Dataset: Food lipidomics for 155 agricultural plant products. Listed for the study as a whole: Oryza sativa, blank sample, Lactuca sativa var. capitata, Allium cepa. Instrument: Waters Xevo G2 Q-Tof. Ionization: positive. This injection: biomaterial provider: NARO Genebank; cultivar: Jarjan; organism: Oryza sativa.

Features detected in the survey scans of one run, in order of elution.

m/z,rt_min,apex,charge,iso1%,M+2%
286.1593,2.60,7.5e2,-,-,-
303.2886,2.60,6.9e2,-,-,-
269.1400,2.60,1.3e3,-,-,-
246.1714,2.60,8.3e2,-,-,-
271.1950,2.60,7.3e2,-,-,-
256.2640,2.60,7.2e2,-,-,-
309.1742,2.60,6.4e2,-,-,-
594.4085,2.62,1.3e3,-,-,-
157.0865,2.62,1.1e3,-,-,-
262.1625,2.62,7.7e2,-,-,-
169.1230,2.62,7.3e2,-,-,-
251.1808,2.62,1.5e3,-,-,-
227.2021,2.62,7.9e2,-,-,-
276.1457,2.63,7.8e2,-,-,-
211.0945,2.63,7.4e2,-,-,-
218.1363,2.63,6.1e2,-,-,-
265.1426,2.63,1.7e3,-,-,-
255.1626,2.63,1.1e3,-,-,-
195.1356,2.63,1.0e3,-,-,-
225.1102,2.63,8.9e2,-,-,-
251.1264,2.63,8.2e2,-,-,-
269.1719,2.63,6.8e2,-,-,-
199.1693,2.63,6.3e2,-,-,-
267.1630,2.63,6.0e2,-,-,-
167.0723,2.64,7.0e2,-,-,-
262.1649,2.64,6.9e2,-,-,-
237.1844,2.64,6.7e2,-,-,-
260.1531,2.64,1.0e3,-,-,-
283.2610,2.64,1.0e3,-,-,-
146.9795,2.64,8.8e2,-,-,-
151.0976,2.64,6.7e2,-,-,-
173.0815,2.64,6.6e2,-,-,-
167.1064,2.64,1.1e3,-,-,-
195.1242,2.64,9.8e2,-,-,-
195.0973,2.64,6.6e2,-,-,-
318.1914,2.64,6.1e2,-,-,-
205.0891,2.65,1.1e3,-,-,-
251.1680,2.65,8.8e2,-,-,-
339.2947,2.65,8.0e2,-,-,-
211.1002,2.65,7.1e2,-,-,-
137.0949,2.65,6.7e2,-,-,-
271.2749,2.65,1.3e3,-,-,-
171.1513,2.65,1.1e3,-,-,-
237.1408,2.65,1.1e3,-,-,-
115.0744,2.65,7.0e2,-,-,-
193.1436,2.65,6.6e2,-,-,-
218.1458,2.65,6.5e2,-,-,-
346.2869,2.65,5.9e2,-,-,-
139.0761,2.66,1.3e3,-,-,-
109.0978,2.66,6.7e2,-,-,-
243.1162,2.66,6.2e2,-,-,-
121.1019,2.66,6.0e2,-,-,-
339.2853,2.66,1.2e3,-,-,-
251.1228,2.66,6.5e2,-,-,-
193.1212,2.66,6.0e2,-,-,-
353.3375,2.67,1.1e3,-,-,-
153.0879,2.67,1.0e3,-,-,-
225.1480,2.67,9.1e2,-,-,-
209.1249,2.67,8.9e2,-,-,-
267.1263,2.67,8.7e2,-,-,-
288.1806,2.67,7.9e2,-,-,-
241.1053,2.67,6.5e2,-,-,-
244.1578,2.67,1.0e3,-,-,-
271.1557,2.67,9.6e2,-,-,-
269.1409,2.67,8.2e2,-,-,-
223.1325,2.67,6.7e2,-,-,-
271.1918,2.67,5.9e2,-,-,-
265.2571,2.67,5.9e2,-,-,-
197.1163,2.68,1.1e3,-,-,-
155.0680,2.68,7.8e2,-,-,-
395.2571,2.68,1.6e3,1,29,-
269.2494,2.68,1.1e3,-,-,-
260.1482,2.68,9.0e2,-,-,-
195.1094,2.68,6.5e2,-,-,-
735.5738,2.68,6.4e2,-,-,-
197.1548,2.68,6.2e2,-,-,-
339.2904,2.68,1.4e3,-,-,-
251.1824,2.68,9.8e2,-,-,-
171.1357,2.68,9.4e2,-,-,-
227.1992,2.68,6.5e2,-,-,-
251.1886,2.69,8.6e2,-,-,-
239.1287,2.69,7.0e2,-,-,-
244.1518,2.69,6.4e2,-,-,-
302.1962,2.69,9.1e2,-,-,-
139.0739,2.69,8.2e2,-,-,-
241.1436,2.69,7.5e2,-,-,-
129.1029,2.70,1.1e3,-,-,-
395.2499,2.70,1.0e3,-,-,-
199.1669,2.70,6.8e2,-,-,-
127.0755,2.70,6.8e2,-,-,-
119.0918,2.70,6.6e2,-,-,-
260.1512,2.71,1.2e3,-,-,-
139.0496,2.71,9.8e2,-,-,-
257.1376,2.71,9.5e2,-,-,-
203.1330,2.71,6.5e2,-,-,-
229.1430,2.71,1.3e3,-,-,-
253.1790,2.71,1.1e3,-,-,-
273.1728,2.71,8.4e2,-,-,-
311.2926,2.71,8.0e2,-,-,-
237.1129,2.71,7.0e2,-,-,-
262.1627,2.72,8.3e2,-,-,-
195.1351,2.72,7.8e2,-,-,-
151.1465,2.72,7.0e2,-,-,-
213.1157,2.72,9.3e2,-,-,-
113.0612,2.72,6.3e2,-,-,-
285.1667,2.72,6.3e2,-,-,-
276.1819,2.72,6.2e2,-,-,-
205.0856,2.72,1.1e3,-,-,-
225.1139,2.72,9.1e2,-,-,-
199.1703,2.72,8.5e2,-,-,-
227.1619,2.72,6.7e2,-,-,-
167.1059,2.73,1.2e3,-,-,-
155.0725,2.73,7.7e2,-,-,-
169.1215,2.73,7.3e2,-,-,-
243.1224,2.73,1.1e3,-,-,-
246.1714,2.73,1.1e3,-,-,-
227.2024,2.73,9.2e2,-,-,-
245.1407,2.73,7.7e2,-,-,-
215.1310,2.73,7.4e2,-,-,-
283.2635,2.73,7.2e2,-,-,-
146.9841,2.73,5.9e2,-,-,-
309.2787,2.74,1.7e3,-,-,-
155.1072,2.74,1.7e3,-,-,-
203.0912,2.74,1.3e3,-,-,-
121.1237,2.74,9.0e2,-,-,-
228.1301,2.74,6.3e2,-,-,-
173.0791,2.74,6.3e2,-,-,-
253.1818,2.74,6.2e2,-,-,-
213.1481,2.74,8.4e2,-,-,-
199.0976,2.74,7.7e2,-,-,-
269.1768,2.74,6.5e2,-,-,-
346.2826,2.74,6.5e2,-,-,-
181.1218,2.74,6.0e2,-,-,-
389.1429,2.75,1.1e3,-,-,-
394.2123,2.75,1.0e3,-,-,-
319.2003,2.75,8.3e2,-,-,-
227.1920,2.75,7.9e2,-,-,-
179.1088,2.75,6.2e2,-,-,-
566.3848,2.75,1.0e3,-,-,-
337.1694,2.75,7.1e2,-,-,-
303.2292,2.76,1.3e3,-,-,-
387.1426,2.76,1.1e3,-,-,-
193.1243,2.76,7.7e2,-,-,-
318.1917,2.76,6.1e2,-,-,-
201.1129,2.76,1.1e3,-,-,-
392.2810,2.76,8.3e2,-,-,-
230.1377,2.76,7.0e2,-,-,-
270.2430,2.77,1.6e3,-,-,-
271.2300,2.77,9.3e2,-,-,-
293.1742,2.77,8.7e2,-,-,-
153.0923,2.77,8.6e2,-,-,-
243.1260,2.77,8.1e2,-,-,-
123.1176,2.77,6.9e2,-,-,-
163.1472,2.78,1.6e3,-,-,-
191.1421,2.78,1.6e3,-,-,-
260.1489,2.78,1.4e3,-,-,-
171.1490,2.78,1.3e3,-,-,-
209.1786,2.78,1.1e3,-,-,-
229.1419,2.78,1.1e3,-,-,-
129.1065,2.78,9.9e2,-,-,-
225.1502,2.78,7.2e2,-,-,-
111.0862,2.78,7.1e2,-,-,-
146.9802,2.78,6.8e2,-,-,-
121.1009,2.78,6.2e2,-,-,-
280.1625,2.78,6.1e2,-,-,-
211.1714,2.79,1.3e3,-,-,-
175.1468,2.79,9.9e2,-,-,-
213.1088,2.79,8.6e2,-,-,-
181.1576,2.79,7.6e2,-,-,-
288.1779,2.79,6.9e2,-,-,-
107.0844,2.79,6.4e2,-,-,-
207.1608,2.79,6.3e2,-,-,-
267.1584,2.80,1.0e3,-,-,-
424.2850,2.80,9.3e2,-,-,-
197.1200,2.80,8.6e2,-,-,-
109.1014,2.80,7.1e2,-,-,-
284.2890,2.80,6.8e2,-,-,-
139.0511,2.80,6.4e2,-,-,-
239.1647,2.80,6.0e2,-,-,-
239.1289,2.81,9.3e2,-,-,-
400.3835,2.81,1.3e3,-,-,-
269.1376,2.81,8.6e2,-,-,-
392.2885,2.81,6.7e2,-,-,-
311.2852,2.81,6.6e2,-,-,-
157.0853,2.81,1.5e3,-,-,-
205.0888,2.81,9.2e2,-,-,-
339.3353,2.81,6.6e2,-,-,-
244.1549,2.82,1.2e3,-,-,-
125.0952,2.82,9.7e2,-,-,-
134.1191,2.82,6.5e2,-,-,-
197.1516,2.82,6.0e2,-,-,-
195.1313,2.82,8.5e2,-,-,-
111.0824,2.82,7.8e2,-,-,-
385.3511,2.82,7.6e2,-,-,-
127.0779,2.82,7.1e2,-,-,-
139.0369,2.82,6.4e2,-,-,-
318.1859,2.82,6.2e2,-,-,-
267.1508,2.82,6.1e2,-,-,-
211.1340,2.83,1.6e3,-,-,-
260.1434,2.83,1.6e3,-,-,-
190.9594,2.83,1.2e3,-,-,-
187.0965,2.83,8.2e2,-,-,-
237.1710,2.83,7.7e2,-,-,-
195.1047,2.83,6.9e2,-,-,-
156.0753,2.83,6.6e2,-,-,-
255.1579,2.83,1.3e3,-,-,-
338.3414,2.84,1.5e3,-,-,-
130.1584,2.84,8.9e2,-,-,-
246.1685,2.84,7.3e2,-,-,-
197.1164,2.84,8.5e2,-,-,-
363.2610,2.84,8.2e2,-,-,-
267.1641,2.84,8.0e2,-,-,-
139.0535,2.84,6.5e2,-,-,-
225.1115,2.85,1.2e3,-,-,-
205.0861,2.85,1.0e3,-,-,-
171.1010,2.85,9.8e2,-,-,-
185.0810,2.85,9.2e2,-,-,-
318.1908,2.85,6.9e2,-,-,-
251.1283,2.85,6.9e2,-,-,-
253.1448,2.85,6.8e2,-,-,-
255.1983,2.85,6.0e2,-,-,-
251.1812,2.85,1.2e3,-,-,-
244.1476,2.85,9.4e2,-,-,-
272.1492,2.85,9.0e2,-,-,-
239.1563,2.85,6.2e2,-,-,-
213.1516,2.86,8.4e2,-,-,-
267.1187,2.86,7.3e2,-,-,-
255.1214,2.86,6.1e2,-,-,-
137.0970,2.86,8.1e2,-,-,-
179.1042,2.86,7.5e2,-,-,-
195.1241,2.87,7.5e2,-,-,-
195.1006,2.87,7.4e2,-,-,-
218.1403,2.87,6.5e2,-,-,-
229.1443,2.87,1.1e3,-,-,-
518.4022,2.87,8.6e2,-,-,-
269.1403,2.87,8.6e2,-,-,-
245.1393,2.87,8.4e2,-,-,-
267.1618,2.87,7.1e2,-,-,-
302.1973,2.87,6.6e2,-,-,-
241.2138,2.87,6.2e2,-,-,-
329.0090,2.87,6.2e2,-,-,-
225.1458,2.87,5.9e2,-,-,-
241.1424,2.88,8.0e2,-,-,-
406.3334,2.88,6.9e2,-,-,-
274.1656,2.88,6.7e2,-,-,-
156.1123,2.88,6.0e2,-,-,-
288.1792,2.88,6.0e2,-,-,-
234.1329,2.88,9.3e2,-,-,-
211.0986,2.88,8.9e2,-,-,-
283.1560,2.88,8.6e2,-,-,-
139.1122,2.88,7.6e2,-,-,-
262.1639,2.88,6.3e2,-,-,-
243.1234,2.88,6.1e2,-,-,-
262.1691,2.89,7.2e2,-,-,-
101.0612,2.89,6.7e2,-,-,-
269.1360,2.89,7.1e2,-,-,-
295.1864,2.89,6.2e2,-,-,-
441.3962,2.89,6.6e2,-,-,-
119.0891,2.90,1.1e3,-,-,-
151.0986,2.90,7.9e2,-,-,-
127.0747,2.90,6.7e2,-,-,-
237.1483,2.90,1.0e3,-,-,-
215.1268,2.90,6.3e2,-,-,-
183.1001,2.91,1.6e3,-,-,-
205.0894,2.91,1.2e3,-,-,-
255.1198,2.91,6.5e2,-,-,-
193.1537,2.91,6.3e2,-,-,-
155.1076,2.91,1.3e3,-,-,-
244.1562,2.91,1.0e3,-,-,-
243.1249,2.91,6.6e2,-,-,-
191.1442,2.91,6.4e2,-,-,-
269.1724,2.91,6.3e2,-,-,-
209.1546,2.92,1.5e3,-,-,-
144.9831,2.92,1.4e3,-,-,-
173.1354,2.92,1.2e3,-,-,-
211.1681,2.92,1.2e3,-,-,-
226.1825,2.92,1.1e3,-,-,-
197.1534,2.92,6.0e2,-,-,-
444.3787,2.93,1.3e3,-,-,-
288.1813,2.93,1.1e3,-,-,-
431.3785,2.93,1.0e3,-,-,-
209.1193,2.93,1.0e3,-,-,-
287.2246,2.93,8.9e2,-,-,-
271.1921,2.93,7.2e2,-,-,-
518.4079,2.93,6.6e2,-,-,-
147.1188,2.93,5.9e2,-,-,-
227.1648,2.94,1.2e3,-,-,-
198.1865,2.94,6.2e2,-,-,-
193.1246,2.96,7.3e2,-,-,-
816.5489,2.96,6.4e2,-,-,-
257.1409,2.96,6.3e2,-,-,-
153.0937,2.96,1.1e3,-,-,-
193.1461,2.96,8.4e2,-,-,-
155.0687,2.96,6.4e2,-,-,-
199.1285,2.96,6.0e2,-,-,-
151.0998,2.97,1.1e3,-,-,-
217.1072,2.97,8.6e2,-,-,-
195.1383,2.97,8.1e2,-,-,-
127.0773,2.97,5.9e2,-,-,-
129.1012,2.97,1.1e3,-,-,-
213.1482,2.97,8.9e2,-,-,-
229.1108,2.97,6.1e2,-,-,-
171.0673,2.97,5.9e2,-,-,-
267.1484,2.98,1.5e3,-,-,-
243.1228,2.98,8.8e2,-,-,-
225.1520,2.98,7.0e2,-,-,-
318.1925,2.98,6.3e2,-,-,-
271.2248,2.98,6.0e2,-,-,-
190.9590,2.98,1.7e3,-,-,-
409.3080,2.98,1.2e3,-,-,-
227.2060,2.98,8.2e2,-,-,-
257.2167,2.98,6.7e2,-,-,-
237.1855,2.98,6.3e2,-,-,-
283.1560,2.98,6.0e2,-,-,-
188.9575,2.99,1.8e3,-,-,-
260.1494,2.99,1.2e3,-,-,-
271.1864,2.99,7.5e2,-,-,-
141.0921,2.99,1.2e3,-,-,-
197.1194,2.99,8.0e2,-,-,-
199.0988,2.99,7.9e2,-,-,-
279.2285,2.99,5.9e2,-,-,-
188.9601,2.99,1.4e3,-,-,-
241.1450,2.99,1.0e3,-,-,-
302.1956,2.99,9.4e2,-,-,-
115.0768,2.99,8.7e2,-,-,-
269.1386,2.99,8.2e2,-,-,-
246.1715,2.99,7.6e2,-,-,-
199.1690,2.99,6.8e2,-,-,-
229.1059,2.99,6.7e2,-,-,-
244.1512,2.99,6.0e2,-,-,-
171.1064,3.00,9.6e2,-,-,-
185.0807,3.00,9.1e2,-,-,-
262.1668,3.00,9.3e2,-,-,-
187.0977,3.00,9.2e2,-,-,-
269.2513,3.00,7.3e2,-,-,-
272.1936,3.00,6.1e2,-,-,-
392.2872,3.01,1.7e3,-,-,-
384.3445,3.01,8.6e2,-,-,-
213.1507,3.01,7.6e2,-,-,-
137.0995,3.01,7.3e2,-,-,-
102.0931,3.01,6.6e2,-,-,-
260.1447,3.01,6.0e2,-,-,-
255.1619,3.01,1.3e3,-,-,-
479.3152,3.01,1.2e3,-,-,-
209.1175,3.01,9.0e2,-,-,-
418.3503,3.01,8.1e2,-,-,-
276.1460,3.01,6.5e2,-,-,-
167.1075,3.02,1.2e3,-,-,-
153.0935,3.02,8.6e2,-,-,-
139.0520,3.02,7.9e2,-,-,-
267.1224,3.02,7.1e2,-,-,-
213.1806,3.02,6.4e2,-,-,-
280.1664,3.02,6.0e2,-,-,-
205.0893,3.03,1.4e3,-,-,-
311.3062,3.03,1.1e3,-,-,-
383.3148,3.03,9.9e2,-,-,-
418.3552,3.03,9.4e2,-,-,-
195.1016,3.03,7.9e2,-,-,-
423.3053,3.03,7.5e2,-,-,-
267.1639,3.03,7.3e2,-,-,-
288.1804,3.03,7.1e2,-,-,-
157.0816,3.04,1.1e3,-,-,-
225.1168,3.04,9.6e2,-,-,-
271.1554,3.04,9.3e2,-,-,-
193.1493,3.04,7.3e2,-,-,-
267.1187,3.04,6.4e2,-,-,-
304.1798,3.04,6.3e2,-,-,-
179.1074,3.04,6.3e2,-,-,-
213.1151,3.04,1.3e3,-,-,-
566.4223,3.04,6.3e2,-,-,-
502.4101,3.05,1.4e3,-,-,-
261.1473,3.05,1.2e3,-,-,-
376.3436,3.05,8.4e2,-,-,-
185.0843,3.05,7.1e2,-,-,-
215.1286,3.05,6.1e2,-,-,-
169.1231,3.05,8.2e2,-,-,-
229.1423,3.06,1.1e3,-,-,-
397.2701,3.06,9.6e2,-,-,-
199.1371,3.06,8.0e2,-,-,-
153.0920,3.06,7.0e2,-,-,-
246.1769,3.06,6.4e2,-,-,-
359.3176,3.06,1.6e3,-,-,-
201.1135,3.06,1.3e3,-,-,-
419.3139,3.06,8.7e2,-,-,-
376.3371,3.06,8.3e2,-,-,-
199.0970,3.06,7.6e2,-,-,-
193.1227,3.06,7.2e2,-,-,-
443.3762,3.06,6.0e2,-,-,-
155.0715,3.06,6.0e2,-,-,-
188.9601,3.07,1.5e3,-,-,-
193.1419,3.07,1.4e3,-,-,-
129.1008,3.07,8.8e2,-,-,-
139.0493,3.07,7.9e2,-,-,-
195.1194,3.07,7.0e2,-,-,-
165.0937,3.07,6.7e2,-,-,-
397.2790,3.07,6.6e2,-,-,-
205.0876,3.07,1.2e3,-,-,-
171.1462,3.07,1.1e3,-,-,-
225.1121,3.07,8.6e2,-,-,-
255.1944,3.07,6.4e2,-,-,-
